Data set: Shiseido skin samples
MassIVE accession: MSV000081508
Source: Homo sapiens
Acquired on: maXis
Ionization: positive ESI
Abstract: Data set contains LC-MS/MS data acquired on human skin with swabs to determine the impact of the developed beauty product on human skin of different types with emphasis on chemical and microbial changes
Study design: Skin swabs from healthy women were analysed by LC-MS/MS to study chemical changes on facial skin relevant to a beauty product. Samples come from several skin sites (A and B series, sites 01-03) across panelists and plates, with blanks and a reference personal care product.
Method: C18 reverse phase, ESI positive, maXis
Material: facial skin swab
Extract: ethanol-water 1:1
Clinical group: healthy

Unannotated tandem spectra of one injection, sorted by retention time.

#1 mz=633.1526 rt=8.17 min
strong (>30%): 633.1456
medium (5-30%): 631.4637 631.4044 451.8404 87.0423
weak (<5%): 99.0638 536.7854 396.4475 469.3606 309.2758 390.8476 249.1114 467.3585 528.1825 380.3616 128.0968 452.6519 225.0559

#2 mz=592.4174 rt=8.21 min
strong (>30%): 157.1224 99.0818 215.1632 429.2813
medium (5-30%): 115.0729 175.1329 206.1412 117.0854 371.2428 81.0309 233.1776 527.3652 545.3606 101.0956 309.2419 392.3490 411.2795 322.9584

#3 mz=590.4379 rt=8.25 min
strong (>30%): 157.1233 371.2384
medium (5-30%): 291.2205 206.1463 175.1263 295.1860 587.4688 117.0934 588.4563 545.3585 81.0304 465.3318 543.3505 527.3456 116.0774 411.2635 253.1090 389.2808

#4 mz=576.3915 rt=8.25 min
strong (>30%): 576.3839
medium (5-30%): 574.3827 243.1570 387.3019 460.7924 397.8100 318.1502 421.3372 559.3732 530.7949 89.0582 380.8045 415.8808 423.2509
weak (<5%): 239.1520 385.3516 573.4706 507.3680

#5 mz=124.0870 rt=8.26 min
strong (>30%): 124.0879
weak (<5%): 107.4598

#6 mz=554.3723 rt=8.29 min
strong (>30%): 554.3743
medium (5-30%): 411.3024 527.9980 95.0075 452.7441 436.2514 536.9828 221.1617 88.0506 232.1259 265.1644 453.9565 249.0341 440.8075 290.8568 459.7968 528.9922 489.3287

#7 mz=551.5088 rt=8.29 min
strong (>30%): 527.9935 549.5005 474.5196 268.1891 537.0037 400.8269 197.0056 367.9269 393.2087 528.9938 538.4931 485.7896 530.8058 533.7835
medium (5-30%): 196.9760 135.9729 536.7734 464.2932

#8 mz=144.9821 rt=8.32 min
strong (>30%): 121.9666 144.9826

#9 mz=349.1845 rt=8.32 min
strong (>30%): 349.1808
medium (5-30%): 278.9109 270.8932 239.1086

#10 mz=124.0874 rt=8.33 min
strong (>30%): 124.0870
medium (5-30%): 95.0256

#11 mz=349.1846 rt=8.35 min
strong (>30%): 303.8422 173.1283 301.8707 299.2546 289.2862 347.2895 337.1949
medium (5-30%): 347.2258 90.0719 94.1140

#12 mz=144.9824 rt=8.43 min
strong (>30%): 144.9858 121.9660 123.9625
medium (5-30%): 85.0806 85.0365
